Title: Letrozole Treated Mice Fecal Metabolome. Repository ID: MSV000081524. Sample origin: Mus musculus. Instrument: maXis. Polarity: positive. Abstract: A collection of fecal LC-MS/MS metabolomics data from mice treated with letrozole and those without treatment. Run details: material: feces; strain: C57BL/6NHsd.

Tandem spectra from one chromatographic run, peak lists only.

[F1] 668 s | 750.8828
87.040|17
115.070|36
117.085|65
118.089|13
133.081|18
157.118|35
159.132|13
166.122|13
175.129|100
176.131|33
191.129|14
215.139|31
233.174|84
234.175|24
264.180|14
291.211|27
309.221|17
331.214|13
341.219|15
349.257|13
384.261|15
391.226|22
407.296|13
419.260|18
421.242|17
449.286|17
467.313|14
469.288|13
474.320|12
479.283|16
483.345|15
505.327|15
563.350|13
565.356|16
681.433|14
695.453|21

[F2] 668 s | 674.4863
99.075|28
101.095|13
115.072|18
117.087|54
157.118|29
163.071|12
175.129|72
176.133|15
186.120|20
197.112|13
215.155|12
226.950|19
233.174|72
234.171|13
244.161|18
259.168|14
291.213|22
302.207|22
337.105|41
339.236|14
349.252|15
365.133|100
389.249|31
419.265|14
424.273|23
433.274|12
447.288|28
453.286|12
477.308|16
482.307|14
505.334|19
563.373|19
593.389|25
621.414|17
651.429|15
652.430|12

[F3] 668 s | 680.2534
337.103|44
338.107|10
365.134|100
366.139|19
677.454|6
677.792|6
678.126|4

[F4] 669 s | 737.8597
87.042|18
99.077|19
101.094|12
115.073|25
117.087|100
133.082|16
137.101|19
157.120|61
159.135|24
175.129|86
197.111|13
201.127|14
215.161|29
226.948|24
233.172|96
253.162|13
273.183|33
291.213|42
302.206|18
309.224|19
349.262|14
350.258|12
365.136|14
389.251|29
394.210|14
407.297|19
447.296|29
465.345|12
505.330|35
523.383|14
563.379|26
579.376|14
600.430|13
622.421|12
651.418|12
679.465|28

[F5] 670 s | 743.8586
99.079|15
101.091|14
115.071|14
117.086|48
157.118|60
175.130|100
186.123|22
215.139|18
226.950|14
233.172|79
244.164|40
291.215|26
313.197|12
349.258|21
362.929|15
389.251|21
438.291|24
447.291|41
448.297|13
467.313|36
496.336|20
503.332|13
505.327|40
506.340|15
554.370|16
563.377|29
621.417|29
678.442|13
679.463|18
680.469|22
737.508|46
738.508|16
740.834|14
741.164|33
741.509|17
741.837|24

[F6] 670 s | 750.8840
87.039|10
101.091|10
108.083|10
115.070|23
117.087|50
133.081|17
137.101|9
157.118|43
158.118|10
166.129|11
175.131|100
186.124|12
215.162|12
233.171|55
305.157|10
311.200|9
326.216|9
349.255|9
361.217|10
362.224|9
363.209|9
374.222|10
389.254|16
407.298|12
449.271|16
537.321|13
563.381|10
567.388|9
609.388|10
648.451|12
665.446|9
668.447|9
677.461|10
679.465|15
695.459|21
709.457|12

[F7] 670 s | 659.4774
101.091|18
108.082|14
115.070|12
117.088|64
157.120|52
175.131|100
186.120|27
195.151|14
197.108|12
226.947|11
233.169|17
234.182|12
235.157|13
244.163|15
252.156|12
291.214|59
299.725|11
325.206|11
357.228|14
365.138|16
389.254|29
409.268|14
424.267|13
424.759|11
431.281|13
433.279|16
447.287|15
448.300|15
468.800|11
491.316|11
504.337|12
505.332|28
506.335|11
563.380|16
620.409|22
621.419|16

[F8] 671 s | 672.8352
99.076|34
108.080|19
115.072|19
117.086|81
133.083|17
157.118|35
175.131|74
186.120|39
195.145|18
208.137|21
215.140|22
233.172|100
234.178|23
235.161|17
273.182|17
291.215|42
303.178|22
313.196|17
331.208|20
389.257|30
407.294|23
419.259|50
438.299|21
447.298|30
467.303|18
477.306|46
482.317|16
491.317|16
505.330|27
535.344|31
563.380|20
593.381|23
621.402|19
651.429|39
652.436|20
665.443|17

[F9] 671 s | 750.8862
99.078|11
115.070|16
117.087|51
118.090|9
137.102|10
157.119|29
158.123|15
175.130|100
177.112|10
197.110|9
215.164|21
233.172|52
244.167|14
255.146|11
267.176|12
291.215|23
303.196|9
323.197|9
325.222|11
337.107|15
337.219|11
341.220|13
349.259|12
405.248|11
407.297|12
419.257|14
433.273|16
447.305|12
463.281|12
491.326|15
510.348|10
521.334|9
563.383|9
580.370|13
594.374|10
651.442|11

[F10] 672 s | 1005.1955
89.056|10
117.086|16
157.118|37
175.125|31
201.126|20
230.149|17
233.170|18
259.171|12
295.702|9
322.218|11
338.114|10
361.219|11
387.225|11
419.272|10
445.291|14
463.833|9
472.759|11
488.317|9
513.403|18
520.374|10
558.419|10
563.418|9
593.393|25
679.461|20
679.996|12
848.250|12
853.631|11
893.617|15
912.631|16
957.530|9
1001.699|18
1001.744|19
1002.206|100
1002.712|87
1003.216|58
1005.193|86

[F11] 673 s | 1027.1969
101.059|6
172.105|9
177.122|9
179.107|7
197.109|9
215.164|7
256.127|9
273.182|7
285.137|8
330.881|7
337.107|11
349.207|8
418.733|8
485.839|7
488.825|8
513.401|20
516.400|7
529.867|8
541.867|10
557.412|26
557.451|8
558.412|9
558.449|9
563.385|8
608.490|7
621.930|6
686.039|7
754.785|6
772.163|11
799.826|7
912.759|7
1023.711|59
1024.217|100
1024.717|73
1025.229|31
1027.211|71

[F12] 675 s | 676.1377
115.071|4
117.086|6
157.119|4
175.129|6
186.123|4
233.172|5
337.103|44
338.105|4
365.134|100
366.138|8
505.336|3
